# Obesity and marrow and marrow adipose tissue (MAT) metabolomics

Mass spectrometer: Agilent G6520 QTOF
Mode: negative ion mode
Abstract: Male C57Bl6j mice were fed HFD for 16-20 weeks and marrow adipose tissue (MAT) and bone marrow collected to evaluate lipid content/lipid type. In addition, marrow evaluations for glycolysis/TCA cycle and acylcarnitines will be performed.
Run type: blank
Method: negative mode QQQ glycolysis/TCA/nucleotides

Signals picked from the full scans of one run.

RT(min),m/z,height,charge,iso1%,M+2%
33.72,463.3,1.0e3,-,-,-
33.72,209.9,9.9e2,-,-,-
33.72,327.0,9.8e2,-,-,-
33.72,348.9,9.8e2,-,-,-
33.72,293.9,9.2e2,-,-,-
33.72,341.0,8.4e2,-,-,-
33.72,274.1,6.4e2,-,-,-
33.72,444.2,6.3e2,-,-,-
33.72,501.3,6.1e2,-,-,-
33.74,197.8,3.4e3,-,-,-
33.74,346.9,2.5e3,-,-,-
33.74,195.8,2.4e3,-,-,-
33.74,164.8,1.7e3,-,-,-
33.74,199.8,1.4e3,-,-,-
33.74,352.9,1.3e3,-,-,-
33.74,261.0,6.1e2,-,-,-
33.77,175.0,3.0e3,-,-,-
33.87,173.0,2.6e3,-,-,-
33.87,311.2,5.9e2,-,-,-
33.91,175.0,3.4e3,-,-,-
33.91,261.0,6.4e2,-,-,-
34.04,173.0,2.9e3,-,-,-
34.12,339.0,7.2e2,-,-,-
34.15,116.1,7.9e2,-,-,-
34.15,261.0,6.1e2,-,-,-
34.17,175.0,3.3e3,-,-,-
34.25,339.0,7.7e2,-,-,-
34.27,281.2,1.1e3,-,-,-
34.27,294.9,6.1e2,-,-,-
34.30,175.0,3.8e3,-,-,-
34.32,281.2,1.3e3,-,-,-
34.40,311.2,6.2e2,-,-,-
34.44,173.0,2.9e3,-,-,-
34.50,173.0,2.8e3,-,-,-
34.57,281.2,1.3e3,-,-,-
34.67,281.2,1.2e3,-,-,-
34.78,175.0,3.5e3,-,-,-
34.88,281.2,1.3e3,-,-,-
